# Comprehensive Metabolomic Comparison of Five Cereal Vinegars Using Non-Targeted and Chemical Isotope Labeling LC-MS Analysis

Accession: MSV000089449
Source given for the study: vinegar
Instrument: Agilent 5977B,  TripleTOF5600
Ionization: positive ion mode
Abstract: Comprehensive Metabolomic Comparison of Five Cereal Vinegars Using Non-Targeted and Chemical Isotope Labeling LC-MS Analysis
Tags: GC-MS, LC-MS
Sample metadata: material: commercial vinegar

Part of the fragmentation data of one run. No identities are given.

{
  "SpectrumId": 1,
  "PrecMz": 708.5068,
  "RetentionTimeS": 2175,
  "peaks": [[663.4500,1000],[439.2032,815],[551.3293,790],[708.5120,655],[495.2480,599],[495.2708,579],[607.3920,571],[607.4247,258],[327.0888,243],[495.2940,150],[383.1451,146],[439.3005,125],[663.4974,77],[383.1216,59]]
}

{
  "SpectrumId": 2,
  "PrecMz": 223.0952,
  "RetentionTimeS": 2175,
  "peaks": [[207.0362,1000],[207.0249,500],[190.9951,480],[180.9730,267],[191.0053,172],[162.9646,127],[106.0675,51]]
}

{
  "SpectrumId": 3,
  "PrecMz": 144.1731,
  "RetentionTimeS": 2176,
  "peaks": [[57.9365,1000],[115.0514,516],[77.0378,474],[102.0441,361],[142.0612,333],[91.0537,326],[98.9613,293],[129.0531,282],[58.9431,213],[128.0455,158],[51.0249,155],[103.0518,142],[127.0567,140],[56.0520,139]]
}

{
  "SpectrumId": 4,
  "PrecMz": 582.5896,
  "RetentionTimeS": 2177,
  "peaks": [[537.5317,1000],[282.2785,931],[299.3019,340],[281.2982,202],[537.5589,165],[299.3191,104],[282.2513,73],[281.2809,37]]
}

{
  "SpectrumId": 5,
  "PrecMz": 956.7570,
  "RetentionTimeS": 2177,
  "peaks": [[657.5108,1000],[658.5154,693],[658.5488,231]]
}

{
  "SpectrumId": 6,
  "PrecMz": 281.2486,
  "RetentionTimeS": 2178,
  "peaks": [[202.0516,1000],[150.0205,958],[151.0289,624],[133.0888,361],[149.0249,286],[107.0866,162],[77.0370,69]]
}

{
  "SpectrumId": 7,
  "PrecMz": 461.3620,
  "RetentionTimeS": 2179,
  "peaks": [[149.0225,1000],[119.0844,437],[135.0777,181],[120.0899,110],[136.0831,104],[416.2085,91],[416.2258,91],[85.1066,41]]
}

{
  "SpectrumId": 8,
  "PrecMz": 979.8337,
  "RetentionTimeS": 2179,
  "peaks": [[979.8197,1000],[880.7662,583],[934.7915,235],[880.6972,147],[600.4980,135],[880.7320,104],[934.7575,91],[600.5176,75],[898.7877,59],[599.4996,49],[898.7665,30],[618.4919,25]]
}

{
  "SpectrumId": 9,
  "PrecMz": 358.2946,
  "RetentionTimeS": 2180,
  "peaks": [[341.0896,1000],[341.1089,417],[215.0261,265],[229.0361,239],[174.0092,238],[91.0500,172],[152.0584,167],[314.3236,160],[106.0835,139],[70.0632,75],[82.9443,41]]
}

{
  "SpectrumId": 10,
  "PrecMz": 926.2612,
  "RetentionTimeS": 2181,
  "peaks": [[355.0623,1000],[371.0977,868],[281.0392,691],[198.2172,587],[267.0006,505],[926.2578,471],[372.1095,308],[373.0892,259],[445.1019,217],[282.0432,173]]
}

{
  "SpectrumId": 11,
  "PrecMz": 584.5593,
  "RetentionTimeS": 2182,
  "peaks": [[539.5185,1000],[283.2677,972],[584.5516,672],[311.2941,421],[284.2859,396],[284.2959,198],[133.0822,181],[311.3076,138],[311.2804,69],[71.0876,66]]
}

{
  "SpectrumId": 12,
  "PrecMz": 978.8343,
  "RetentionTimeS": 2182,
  "peaks": [[879.7548,1000],[978.8425,366],[879.7224,343],[599.4962,192],[933.7861,150],[879.6912,143],[374.7359,47],[337.2780,44],[933.7639,25]]
}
